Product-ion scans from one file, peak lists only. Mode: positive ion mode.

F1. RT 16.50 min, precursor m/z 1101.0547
79.8783[511]
82.9011[666]
183.8022[599]
414.0580[687]
473.6676[687]
529.0900[646]
605.5427[878]
626.4676[648]
799.7559[816]
801.7600[999]
986.3241[787]

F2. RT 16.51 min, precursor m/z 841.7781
85.4989[647]
109.6700[668]
120.3061[641]
143.7011[678]
438.2264[778]
451.6175[999]
841.7770[991]

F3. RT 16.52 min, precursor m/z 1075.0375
94.8566[636]
103.9286[642]
264.7825[792]
371.7852[999]

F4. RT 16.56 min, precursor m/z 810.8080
91.2902[104]
93.8181[96]
95.6341[86]
369.3489[999]
790.7487[136]

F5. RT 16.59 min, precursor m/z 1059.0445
85.1008[323]
116.9138[274]
119.1246[242]
242.1794[339]
729.4679[338]
785.7628[999]
896.6675[412]

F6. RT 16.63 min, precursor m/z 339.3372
53.0143[51]
84.0805[209]
87.0498[59]
142.9477[639]
155.0023[54]
166.9551[70]
221.9944[60]
339.3354[999]

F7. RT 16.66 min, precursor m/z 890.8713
203.1794[127]
243.2096[149]
353.9310[116]
369.3512[999]
600.2108[160]
822.8940[135]

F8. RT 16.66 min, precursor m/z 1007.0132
80.9561[405]
144.1221[454]
158.0673[520]
239.7409[490]
292.2782[539]
356.0562[543]
390.7722[580]
554.1637[542]
629.1443[571]
733.7338[999]

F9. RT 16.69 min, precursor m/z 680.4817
103.0726[163]
239.2954[160]
495.2604[262]
551.3241[644]
607.3853[999]
663.4512[935]

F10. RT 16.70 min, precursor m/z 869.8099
263.2897[414]
434.9772[544]
501.4653[540]
660.2235[457]
809.6141[583]
869.8032[999]

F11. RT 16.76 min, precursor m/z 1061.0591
88.0963[183]
108.1002[176]
130.8874[180]
224.0194[186]
244.8149[212]
473.3494[249]
485.5682[219]
493.0759[204]
647.6303[257]
785.8675[202]
787.7831[999]
898.8340[222]
1015.8185[213]

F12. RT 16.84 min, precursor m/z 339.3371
84.0805[265]
123.9681[64]
141.0229[58]
142.9474[729]
339.3361[999]

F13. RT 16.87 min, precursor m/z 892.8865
194.0708[100]
268.1996[133]
369.3506[999]
476.3292[112]
523.6835[112]
777.1621[113]

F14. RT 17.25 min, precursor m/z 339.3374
84.0805[216]
101.0960[48]
142.9476[373]
259.2674[60]
339.3357[999]

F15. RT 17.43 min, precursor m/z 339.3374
56.0871[45]
57.0630[43]
70.9273[53]
84.0805[172]
142.9476[345]
231.1396[52]
339.3355[999]

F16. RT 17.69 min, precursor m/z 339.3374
84.0806[234]
142.9476[281]
327.0847[42]
339.3358[999]

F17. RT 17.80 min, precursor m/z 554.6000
82.9610[81]
268.2987[999]
287.3047[161]
554.5938[293]

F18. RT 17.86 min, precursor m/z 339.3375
84.0803[203]
138.1418[33]
142.9471[173]
155.8179[37]
162.9912[34]
221.1098[35]
301.6986[37]
339.3355[999]

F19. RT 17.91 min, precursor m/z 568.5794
84.0804[426]
158.9677[252]
188.9292[286]
221.0874[234]
237.9145[247]
268.2976[471]
282.2791[999]

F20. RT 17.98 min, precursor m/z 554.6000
268.2988[999]
287.3048[217]
341.3509[76]
554.5952[260]

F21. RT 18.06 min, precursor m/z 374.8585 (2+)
52.8348[267]
59.1438[291]
78.8672[310]
85.7708[279]
88.5099[274]
96.0496[274]
112.4153[278]
125.6214[320]
172.0465[337]
173.3437[296]
177.3994[336]
217.2864[393]
263.2318[307]
328.8518[999]
357.3457[789]
362.0500[349]
416.5229[353]
583.7131[392]

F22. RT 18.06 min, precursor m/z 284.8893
80.8841[85]
80.9475[134]
158.1365[85]
164.9292[999]
266.8767[151]

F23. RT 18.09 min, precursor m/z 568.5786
69.0059[155]
188.1243[187]
268.2989[318]
282.2785[902]
287.3045[244]
568.5772[999]

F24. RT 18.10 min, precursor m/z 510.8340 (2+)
70.8620[314]
75.7626[298]
80.4015[293]
85.8200[303]
88.9094[307]
96.7439[324]
130.3321[324]
131.5846[303]
152.4244[378]
163.5111[357]
350.8324[632]
396.8395[999]
552.7311[367]
649.2473[432]

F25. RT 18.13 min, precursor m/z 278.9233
57.0700[206]
149.0228[999]
164.9294[385]
167.0334[23]
205.0852[22]
232.9168[40]

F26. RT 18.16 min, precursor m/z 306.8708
55.4286[363]
57.3365[380]
63.8972[384]
67.2289[321]
90.6875[392]
102.5702[460]
142.7794[429]
288.8589[999]

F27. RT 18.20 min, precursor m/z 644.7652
56.0586[371]
57.0581[321]
69.9370[340]
146.1103[394]
260.7633[396]
435.0582[441]
447.1784[453]
510.7605[769]
528.7763[999]

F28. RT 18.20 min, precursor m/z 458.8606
142.9478[35]
164.9295[305]
244.8955[115]
262.9058[999]

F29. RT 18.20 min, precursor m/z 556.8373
164.9303[84]
244.8949[44]
258.1318[22]
262.9060[999]
494.4692[22]

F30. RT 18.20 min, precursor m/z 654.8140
103.9067[21]
119.8518[21]
164.9293[40]
216.1142[23]
216.1354[26]
262.9058[999]
360.8827[85]
405.9205[24]
457.4609[29]
481.5184[25]

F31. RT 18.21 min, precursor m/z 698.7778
90.8989[63]
369.7167[69]
386.8352[84]
404.8454[999]
463.6631[64]
502.8254[102]
511.5450[63]
580.2635[76]
616.5048[71]

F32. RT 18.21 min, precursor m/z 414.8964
120.9657[999]
218.9422[157]

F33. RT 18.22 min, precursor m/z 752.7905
90.8981[27]
104.8972[28]
262.9058[999]
360.8821[368]
366.7106[33]
437.4629[33]
450.1211[34]
606.3365[38]
650.1876[36]

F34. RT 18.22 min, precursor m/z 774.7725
92.9669[39]
108.9619[39]
156.9326[42]
284.8916[71]
364.8568[55]
382.8646[999]
513.4810[42]
551.9149[50]
659.4393[51]

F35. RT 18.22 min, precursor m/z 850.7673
64.9743[43]
148.0058[44]
162.1855[56]
259.2125[49]
262.9059[999]
360.8827[628]
420.8566[58]
669.4935[63]

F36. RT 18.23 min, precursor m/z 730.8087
57.0785[21]
59.9783[22]
60.9793[20]
103.9552[22]
129.8836[22]
142.9476[324]
240.8861[27]
240.9241[999]
240.9489[48]
289.0615[27]
338.8998[314]
398.0608[24]
399.1470[29]
580.0281[33]

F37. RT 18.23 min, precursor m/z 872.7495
74.0786[68]
174.0854[62]
184.8232[68]
215.1744[75]
319.6694[67]
356.0047[65]
368.0586[85]
380.8782[74]
382.8641[999]
480.8405[84]
495.1604[61]
586.8265[75]
846.0889[84]

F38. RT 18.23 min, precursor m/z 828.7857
95.0902[55]
142.9477[220]
234.9317[54]
240.9238[999]
313.2933[52]
338.9001[608]
436.8740[100]
671.7547[80]
745.0750[74]

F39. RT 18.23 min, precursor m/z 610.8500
120.9656[999]
209.9615[26]
218.9420[750]
218.9634[29]
355.8958[25]

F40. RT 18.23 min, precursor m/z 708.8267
50.9565[32]
102.1257[34]
120.9656[725]
133.8263[42]
139.1175[41]
156.1970[38]
218.9421[999]
295.8202[44]
358.0066[39]
445.7787[49]
536.2760[44]
645.1271[48]

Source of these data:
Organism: Homo sapiens
Acquired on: Thermo Q Exactive Orbitrap
Material: prostate cancer cells
Genotype: empty vector control
Strain: CWR22res
Extract: butanol-methanol 1:1
This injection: condition: CWR22res_EV; chromatography: Reversed phase; Acquity CSH C18 (100 x 2.1mm, 1.7um)
Study: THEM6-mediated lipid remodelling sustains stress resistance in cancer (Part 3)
